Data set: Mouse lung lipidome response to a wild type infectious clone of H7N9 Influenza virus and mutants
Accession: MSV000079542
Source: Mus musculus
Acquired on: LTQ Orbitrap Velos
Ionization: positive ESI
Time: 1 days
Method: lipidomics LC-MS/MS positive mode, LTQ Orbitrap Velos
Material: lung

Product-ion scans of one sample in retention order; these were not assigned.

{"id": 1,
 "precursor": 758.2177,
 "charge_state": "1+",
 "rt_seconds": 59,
 "masses": [299.061, 359.027, 281.050, 415.035, 149.044, 341.017, 221.083, 355.067, 225.042, 344.974, 239.094, 285.007, 167.054, 429.087],
 "heights": [1.000, 0.665, 0.652, 0.545, 0.520, 0.461, 0.405, 0.353, 0.301, 0.185, 0.160, 0.153, 0.141, 0.101]}

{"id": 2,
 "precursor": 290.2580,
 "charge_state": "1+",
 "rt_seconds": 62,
 "masses": [272.994, 219.092, 205.124, 245.232, 230.039, 176.041, 272.044, 247.137, 138.088, 227.090, 140.993, 246.093, 193.139, 150.096],
 "heights": [1.000, 0.644, 0.620, 0.461, 0.423, 0.417, 0.346, 0.282, 0.229, 0.207, 0.204, 0.187, 0.157, 0.156]}

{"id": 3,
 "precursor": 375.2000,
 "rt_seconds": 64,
 "masses": [166.146, 348.901, 153.138, 304.236, 216.949, 246.071, 221.201, 152.995, 352.895, 307.991, 165.136, 270.242, 257.078, 114.936],
 "heights": [1.000, 0.562, 0.266, 0.209, 0.139, 0.137, 0.132, 0.129, 0.128, 0.122, 0.112, 0.111, 0.099, 0.090]}

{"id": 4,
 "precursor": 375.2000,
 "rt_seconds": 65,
 "masses": [304.209, 315.143, 357.045, 331.167, 330.233, 271.898, 348.182, 221.241, 290.246, 333.806, 334.945, 303.147, 302.185, 358.160],
 "heights": [1.000, 0.803, 0.774, 0.533, 0.410, 0.334, 0.323, 0.271, 0.271, 0.240, 0.208, 0.201, 0.195, 0.192]}

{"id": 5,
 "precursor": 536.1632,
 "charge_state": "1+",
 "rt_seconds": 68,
 "masses": [299.061, 281.050, 149.044, 415.035, 344.975, 359.027, 167.055, 221.083, 341.016, 223.062, 326.964, 239.094, 225.042, 147.065],
 "heights": [1.000, 0.762, 0.566, 0.498, 0.240, 0.169, 0.131, 0.120, 0.101, 0.096, 0.063, 0.051, 0.041, 0.034]}

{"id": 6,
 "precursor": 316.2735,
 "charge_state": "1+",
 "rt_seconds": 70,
 "masses": [245.139, 299.216, 253.176, 274.963, 271.211, 231.245, 298.156, 150.136, 273.172, 256.276, 272.163, 257.006, 152.158, 301.914],
 "heights": [1.000, 0.505, 0.381, 0.373, 0.295, 0.287, 0.277, 0.245, 0.228, 0.203, 0.197, 0.195, 0.178, 0.133]}

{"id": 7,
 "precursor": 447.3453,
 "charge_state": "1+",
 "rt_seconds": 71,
 "masses": [289.083, 431.077, 141.024, 307.196, 429.109, 99.039, 85.074, 430.101, 359.099, 404.363, 438.832, 376.035, 311.239, 387.234],
 "heights": [1.000, 0.941, 0.680, 0.461, 0.203, 0.176, 0.133, 0.083, 0.077, 0.077, 0.070, 0.062, 0.058, 0.056]}

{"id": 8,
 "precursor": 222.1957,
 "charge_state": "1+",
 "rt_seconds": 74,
 "masses": [177.968, 205.144, 204.230, 178.958, 185.998, 180.034, 162.102, 191.145, 163.137, 195.056, 180.974, 151.117, 208.081, 153.195],
 "heights": [1.000, 0.337, 0.279, 0.196, 0.166, 0.152, 0.138, 0.131, 0.100, 0.093, 0.092, 0.073, 0.072, 0.070]}

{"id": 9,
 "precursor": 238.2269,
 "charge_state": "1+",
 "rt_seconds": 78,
 "masses": [167.129, 220.204, 193.236, 197.023, 194.191, 153.123, 196.116, 195.038, 192.197, 178.039, 164.121, 202.204, 198.029, 151.121],
 "heights": [1.000, 0.549, 0.428, 0.314, 0.308, 0.168, 0.164, 0.146, 0.119, 0.097, 0.094, 0.090, 0.072, 0.052]}

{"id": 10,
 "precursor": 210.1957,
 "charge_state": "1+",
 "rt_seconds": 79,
 "masses": [165.046, 149.942, 167.171, 139.078, 193.149, 192.118, 165.950, 152.039, 168.001, 201.154],
 "heights": [1.000, 0.284, 0.193, 0.192, 0.125, 0.124, 0.084, 0.059, 0.035, 0.023]}

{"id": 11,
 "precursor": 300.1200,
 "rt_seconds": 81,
 "masses": [229.040, 257.130, 283.138, 239.947, 271.183, 212.102, 298.074, 203.004, 282.119, 256.228, 229.777, 255.263],
 "heights": [1.000, 0.192, 0.109, 0.046, 0.045, 0.045, 0.044, 0.038, 0.037, 0.029, 0.026, 0.026]}

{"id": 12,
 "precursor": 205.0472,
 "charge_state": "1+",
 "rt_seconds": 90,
 "masses": [164.023, 187.124, 149.090, 188.037, 163.109, 135.179, 144.996, 146.894, 178.189, 159.193],
 "heights": [1.000, 0.279, 0.142, 0.128, 0.128, 0.126, 0.095, 0.071, 0.060, 0.039]}

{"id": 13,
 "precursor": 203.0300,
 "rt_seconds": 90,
 "masses": [203.032, 201.016, 142.159, 159.042, 159.006, 159.022, 161.021, 171.017, 157.026, 143.998, 143.011, 144.019, 161.001, 162.009],
 "heights": [1.000, 0.459, 0.288, 0.176, 0.133, 0.131, 0.124, 0.111, 0.083, 0.067, 0.066, 0.058, 0.049, 0.037]}

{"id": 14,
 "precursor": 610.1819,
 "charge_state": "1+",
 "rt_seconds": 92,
 "masses": [355.068, 285.008, 221.083, 299.060, 281.050, 149.044, 239.094, 400.983, 415.035, 418.993, 344.975, 266.998, 167.054, 425.325],
 "heights": [1.000, 0.300, 0.267, 0.201, 0.149, 0.147, 0.132, 0.113, 0.086, 0.073, 0.044, 0.044, 0.033, 0.021]}

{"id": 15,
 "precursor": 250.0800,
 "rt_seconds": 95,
 "masses": [205.956, 207.059, 232.095, 205.034, 189.983, 233.130, 215.085, 193.241, 173.008, 104.110],
 "heights": [1.000, 0.659, 0.232, 0.175, 0.067, 0.057, 0.038, 0.029, 0.027, 0.020]}

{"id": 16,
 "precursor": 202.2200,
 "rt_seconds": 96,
 "masses": [185.125, 161.061, 142.126, 159.998, 159.090, 158.125, 115.085, 179.015, 140.079, 162.010, 117.143, 185.788, 173.998],
 "heights": [1.000, 0.615, 0.555, 0.233, 0.130, 0.123, 0.100, 0.084, 0.069, 0.066, 0.043, 0.027, 0.023]}

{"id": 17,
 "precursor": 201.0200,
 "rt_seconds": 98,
 "masses": [201.016, 157.026, 142.003, 159.006, 159.970, 160.014, 173.993, 170.009, 125.972, 177.980, 185.032, 140.995, 139.987, 175.037],
 "heights": [1.000, 0.533, 0.348, 0.300, 0.300, 0.217, 0.103, 0.093, 0.090, 0.090, 0.083, 0.078, 0.073, 0.069]}

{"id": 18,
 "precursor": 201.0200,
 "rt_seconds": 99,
 "masses": [159.907, 114.104, 155.043, 141.089, 129.028, 173.147],
 "heights": [1.000, 0.101, 0.047, 0.044, 0.028, 0.026]}

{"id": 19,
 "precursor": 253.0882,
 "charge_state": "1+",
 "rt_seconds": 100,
 "masses": [235.146, 217.129, 208.995, 194.972, 197.042, 207.130, 174.948, 193.080, 210.916, 139.101, 210.217, 182.114, 151.125, 155.053],
 "heights": [1.000, 0.294, 0.256, 0.226, 0.133, 0.125, 0.078, 0.078, 0.074, 0.067, 0.061, 0.059, 0.052, 0.050]}

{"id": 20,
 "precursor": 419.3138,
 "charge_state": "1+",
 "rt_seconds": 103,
 "masses": [275.101, 127.061, 293.136, 148.988, 401.010, 374.089, 375.665, 402.007, 377.829, 384.175, 383.447, 261.126, 356.271, 208.059],
 "heights": [1.000, 0.520, 0.309, 0.137, 0.108, 0.103, 0.091, 0.064, 0.034, 0.032, 0.029, 0.028, 0.025, 0.025]}

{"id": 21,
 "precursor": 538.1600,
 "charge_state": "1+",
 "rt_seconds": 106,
 "masses": [301.058, 149.044, 417.033, 283.047, 299.060, 281.050, 300.061, 282.050, 361.025, 151.041, 346.973, 167.054, 150.043, 416.032],
 "heights": [1.000, 0.859, 0.809, 0.761, 0.759, 0.597, 0.370, 0.317, 0.264, 0.253, 0.225, 0.186, 0.145, 0.129]}

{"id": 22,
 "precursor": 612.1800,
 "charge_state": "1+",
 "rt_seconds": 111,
 "masses": [357.066, 355.068, 356.069, 221.083, 285.008, 149.044, 287.005, 417.032, 239.094, 299.060, 301.057, 402.982, 223.079, 281.049],
 "heights": [1.000, 0.532, 0.335, 0.328, 0.245, 0.209, 0.194, 0.165, 0.164, 0.164, 0.141, 0.125, 0.105, 0.100]}

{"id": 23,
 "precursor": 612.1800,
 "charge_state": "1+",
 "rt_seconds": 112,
 "masses": [357.042, 355.032, 356.056, 579.115, 281.107, 595.232, 594.318, 373.124, 371.117, 283.039, 222.112, 223.096, 416.124, 221.066],
 "heights": [1.000, 0.681, 0.440, 0.139, 0.081, 0.080, 0.080, 0.059, 0.058, 0.037, 0.026, 0.026, 0.026, 0.025]}

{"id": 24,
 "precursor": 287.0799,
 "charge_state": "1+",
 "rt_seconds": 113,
 "masses": [177.118, 270.188, 227.073, 269.118, 205.042, 186.962, 244.235, 258.124, 149.095, 245.097, 213.148, 246.027, 259.257, 199.128],
 "heights": [1.000, 0.237, 0.223, 0.220, 0.172, 0.067, 0.058, 0.056, 0.051, 0.044, 0.043, 0.043, 0.037, 0.033]}

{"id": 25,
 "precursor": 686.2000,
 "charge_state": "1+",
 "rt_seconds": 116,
 "masses": [431.159, 429.089, 430.105, 355.061, 357.102, 371.061, 342.980, 340.969, 356.099, 668.405, 623.367, 341.999, 642.975, 221.022],
 "heights": [1.000, 0.498, 0.432, 0.163, 0.162, 0.112, 0.088, 0.082, 0.060, 0.047, 0.046, 0.039, 0.034, 0.034]}

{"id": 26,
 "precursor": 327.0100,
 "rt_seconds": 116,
 "masses": [98.984, 174.991, 240.988, 233.035, 153.070, 214.928, 283.036],
 "heights": [1.000, 0.169, 0.059, 0.035, 0.024, 0.020, 0.020]}

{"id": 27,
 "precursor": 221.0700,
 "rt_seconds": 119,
 "masses": [203.093, 180.021, 204.059, 176.032, 122.950, 163.144, 186.066, 185.171, 176.986, 202.246, 191.149, 136.107, 148.977, 178.969],
 "heights": [1.000, 0.409, 0.246, 0.190, 0.178, 0.152, 0.143, 0.113, 0.093, 0.064, 0.062, 0.060, 0.057, 0.055]}

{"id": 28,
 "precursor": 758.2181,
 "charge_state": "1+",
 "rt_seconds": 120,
 "masses": [299.061, 281.050, 359.027, 149.044, 415.035, 341.017, 355.068, 221.083, 344.974, 225.042, 285.008, 239.095, 167.054, 429.088],
 "heights": [1.000, 0.810, 0.735, 0.678, 0.556, 0.445, 0.420, 0.416, 0.259, 0.231, 0.138, 0.138, 0.137, 0.102]}

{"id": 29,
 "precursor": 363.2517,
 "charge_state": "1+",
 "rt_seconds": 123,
 "masses": [247.040, 99.133, 345.076, 265.141, 148.981, 204.986, 327.127, 247.746, 319.184, 305.073, 314.956, 292.257, 291.288, 181.128],
 "heights": [1.000, 0.315, 0.293, 0.179, 0.173, 0.064, 0.047, 0.039, 0.037, 0.034, 0.029, 0.025, 0.024, 0.023]}

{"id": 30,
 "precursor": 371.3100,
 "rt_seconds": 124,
 "masses": [259.155, 128.980, 241.125, 355.053, 147.075, 328.996, 353.333, 354.409, 110.975, 327.129, 295.021, 329.985, 195.089, 326.235],
 "heights": [1.000, 0.340, 0.328, 0.270, 0.240, 0.235, 0.128, 0.054, 0.051, 0.051, 0.050, 0.044, 0.040, 0.036]}
